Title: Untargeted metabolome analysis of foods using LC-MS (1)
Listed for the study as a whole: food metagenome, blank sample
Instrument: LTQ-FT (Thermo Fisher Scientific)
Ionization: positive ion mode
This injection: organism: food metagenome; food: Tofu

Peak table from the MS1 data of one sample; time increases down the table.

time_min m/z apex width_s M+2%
13.41 562.510 2.9e4 10 -
13.41 309.075 2.8e4 7 -
13.41 560.756 2.7e4 8 -
13.41 420.186 2.7e4 8 -
13.41 480.490 2.7e4 7 -
13.41 608.256 2.7e4 7 -
13.41 823.033 2.7e4 5 -
13.41 520.085 2.6e4 8 -
13.41 590.124 2.6e4 5 -
13.41 251.069 2.6e4 8 -
13.41 518.088 2.5e4 10 -
13.41 751.769 2.5e4 10 -
13.41 564.718 2.4e4 7 -
13.41 519.585 2.4e4 10 -
13.41 518.461 2.4e4 11 -
13.41 193.033 2.3e4 8 -
13.41 520.336 2.3e4 10 -
13.41 750.224 2.2e4 11 -
13.41 436.985 2.2e4 13 -
13.41 520.713 2.2e4 10 -
13.41 434.070 2.2e4 8 -
13.41 407.129 2.2e4 8 -
13.43 230.990 1.0e5 8 -
13.43 690.558 9.2e4 13 -
13.43 284.099 8.6e4 5 -
13.43 513.127 6.0e4 5 -
13.43 552.449 5.5e4 10 -
13.43 1122.353 5.3e4 11 -
13.43 245.076 5.1e4 8 -
13.43 394.617 4.8e4 11 -
13.43 673.218 4.7e4 8 -
13.43 1381.065 4.7e4 13 -
13.43 514.134 4.5e4 4 -
13.43 435.977 4.4e4 14 -
13.43 675.747 4.4e4 10 -
13.43 274.103 4.3e4 6 -
13.43 230.989 4.2e4 7 -
13.43 342.085 4.2e4 7 -
13.43 394.608 3.8e4 8 -
13.43 1353.989 3.8e4 11 -
13.43 1348.911 3.7e4 10 -
13.43 424.967 3.7e4 10 -
13.43 920.732 3.6e4 13 -
13.43 424.962 3.4e4 13 -
13.43 394.613 3.2e4 6 -
13.43 407.043 3.2e4 13 -
13.43 479.849 3.1e4 10 -
13.43 613.689 3.0e4 10 -
13.43 658.780 2.9e4 7 -
13.43 774.982 2.9e4 5 -
13.43 483.071 2.9e4 10 -
13.43 234.061 2.8e4 5 -
13.43 680.111 2.7e4 8 -
13.43 1206.082 2.7e4 7 -
13.43 1129.402 2.7e4 10 -
13.43 460.372 2.5e4 13 -
13.43 840.139 2.4e4 8 -
13.43 517.343 2.4e4 6 -
13.43 502.228 2.4e4 8 -
13.45 182.081 5.2e4 6 -
13.45 182.080 3.7e4 7 -
13.45 336.122 3.0e4 6 -
13.45 241.155 3.0e4 9 -
13.45 526.271 2.9e4 6 -
13.45 364.065 2.3e4 10 -
13.48 552.142 5.1e4 10 -
13.50 407.030 5.2e4 18 -
13.50 690.581 4.6e4 10 -
13.50 613.852 4.4e4 11 -
13.50 423.017 3.9e4 13 -
13.50 789.233 3.4e4 16 -
13.50 552.468 3.2e4 10 -
13.50 215.016 2.3e4 16 -
13.53 409.019 5.7e4 22 -
13.58 440.981 3.2e4 14 -
13.61 581.047 3.5e4 12 16
13.67 645.215 2.3e4 29 -
13.77 381.079 9.3e4 100 -
13.83 523.096 3.9e4 37 -
14.02 474.217 9.9e4 14 3
14.02 798.323 5.1e4 12 9
14.16 505.176 2.6e4 199 -
14.22 487.165 2.2e4 192 -
14.29 705.184 8.7e4 93 5
14.29 360.150 5.2e4 99 3
14.29 365.105 2.4e4 97 -
14.33 684.254 8.1e4 131 -
14.33 689.210 3.2e4 113 -
14.49 474.217 9.3e4 18 3
14.49 798.323 4.6e4 20 11
18.00 348.070 3.4e4 19 -
18.68 588.061 2.8e4 16 -
18.72 589.069 2.5e4 12 -
18.75 342.085 8.3e4 5 -
18.75 349.135 4.5e4 7 -
18.75 210.060 2.9e4 10 -
18.75 823.033 2.5e4 7 -
18.75 875.943 2.1e4 9 -
18.78 234.061 8.1e4 7 -
18.78 599.057 4.5e4 10 -
